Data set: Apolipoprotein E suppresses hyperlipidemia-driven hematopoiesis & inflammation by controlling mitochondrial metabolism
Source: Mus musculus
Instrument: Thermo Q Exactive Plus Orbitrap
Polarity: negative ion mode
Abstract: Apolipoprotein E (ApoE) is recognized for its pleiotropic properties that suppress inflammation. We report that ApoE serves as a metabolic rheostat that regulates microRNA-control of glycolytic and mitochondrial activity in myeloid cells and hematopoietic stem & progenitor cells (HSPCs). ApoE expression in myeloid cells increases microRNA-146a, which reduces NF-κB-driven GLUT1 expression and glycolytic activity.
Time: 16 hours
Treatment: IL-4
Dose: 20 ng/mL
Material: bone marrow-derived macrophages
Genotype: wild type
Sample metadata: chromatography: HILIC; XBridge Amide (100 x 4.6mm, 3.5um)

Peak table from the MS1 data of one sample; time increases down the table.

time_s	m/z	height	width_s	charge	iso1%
187	259.1117	1.7e5	8	-	-
187	191.1081	1.6e5	7	-	-
187	297.1018	1.5e5	25	-	-
187	267.0720	1.4e5	23	-	-
187	347.1877	1.3e5	7	-	-
187	277.1120	1.3e5	22	-	-
187	253.1813	1.1e5	13	-	-
189	214.0031	1.1e6	10	-	-
189	291.1453	1.1e6	12	1	13
189	269.1762	7.4e5	10	-	-
189	473.2189	7.2e5	8	-	-
189	248.0204	7.0e5	12	-	-
189	331.2650	6.8e5	8	-	-
189	311.1177	6.7e5	18	-	-
189	293.1069	6.6e5	13	-	-
189	283.0800	6.5e5	8	-	-
189	311.2960	6.4e5	10	-	-
189	243.1604	6.2e5	13	-	-
189	162.9827	6.0e5	8	-	-
189	281.1434	4.4e5	17	-	-
189	309.2804	3.7e5	8	-	-
189	200.0124	3.1e5	7	-	-
189	389.1980	2.9e5	8	-	-
189	155.0272	2.8e5	7	-	-
189	308.1721	2.4e5	10	-	-
189	186.1585	2.3e5	8	-	-
189	167.1444	2.2e5	18	-	-
189	215.0389	2.0e5	13	-	-
189	253.1119	1.6e5	25	-	-
189	239.0964	1.3e5	10	-	-
189	425.2197	1.2e5	10	-	-
189	258.0290	1.0e5	10	-	-
191	255.1607	1.3e6	8	1	14
191	381.2421	1.2e6	8	1	21
191	182.0099	1.1e6	10	-	-
191	365.2685	1.1e6	8	-	-
191	239.1656	9.1e5	15	-	-
191	69.0095	9.0e5	232	-	-
191	315.1819	8.0e5	8	-	-
191	251.0963	7.9e5	12	-	-
191	253.1451	7.3e5	22	-	-
191	658.5196	5.8e5	7	-	-
191	305.2491	4.5e5	8	-	-
191	195.0336	3.1e5	17	-	-
191	373.2606	3.0e5	15	-	-
191	434.2375	2.7e5	10	-	-
191	179.0717	2.6e5	12	-	-
191	489.3257	2.6e5	7	-	-
191	307.2649	2.4e5	7	-	-
191	344.2449	2.4e5	7	-	-
191	319.2414	2.1e5	8	-	-
191	186.0411	2.0e5	10	-	-
191	301.0719	1.9e5	12	-	-
191	253.0759	1.8e5	12	-	-
191	295.2645	1.8e5	8	-	-
191	371.2447	1.7e5	25	-	-
191	345.1927	1.6e5	30	-	-
191	369.1942	1.6e5	10	-	-
191	357.2293	1.6e5	22	-	-
191	207.1394	1.6e5	18	-	-
191	339.2913	1.5e5	8	-	-
191	383.3177	1.3e5	13	-	-
191	357.1931	1.2e5	12	-	-
192	421.1431	9.4e5	10	-	-
192	301.2173	4.9e5	12	1	34
192	447.1353	4.6e5	8	-	-
192	343.2133	4.3e5	15	-	-
192	303.1606	3.7e5	13	-	-
192	243.1161	3.7e5	8	-	-
192	321.1321	3.5e5	7	-	-
192	329.1984	3.5e5	15	-	-
192	263.1690	3.2e5	13	-	-
192	377.2372	3.0e5	7	-	-
192	423.1403	3.0e5	7	-	-
192	388.2534	2.9e5	5	1	34
192	390.2692	2.4e5	10	-	-
192	207.1029	2.1e5	8	-	-
192	197.1187	2.0e5	12	-	-
192	428.1725	1.9e5	7	-	-
192	365.2357	1.4e5	12	-	-
194	267.2333	1.0e6	10	1	29
194	539.5048	7.7e5	7	-	-
194	641.4089	6.2e5	7	-	-
194	182.0211	6.0e5	12	-	-
194	255.2442	5.7e5	10	-	-
194	241.1553	5.5e5	10	-	-
194	341.2707	4.3e5	12	-	-
194	154.0638	3.9e5	12	-	-
194	311.1506	3.6e5	15	-	-
194	236.0967	3.4e5	7	-	-
194	337.1066	3.2e5	7	-	-
194	529.2581	3.1e5	7	-	-
194	327.1820	2.9e5	17	-	-
194	383.3541	2.8e5	7	-	-
194	149.9948	2.7e5	35	-	-
194	193.0873	2.4e5	20	-	-
194	511.2914	1.9e5	7	-	-
194	241.0432	1.7e5	7	-	-
194	111.0201	1.6e5	206	-	-
195	511.4737	1.3e6	7	-	-
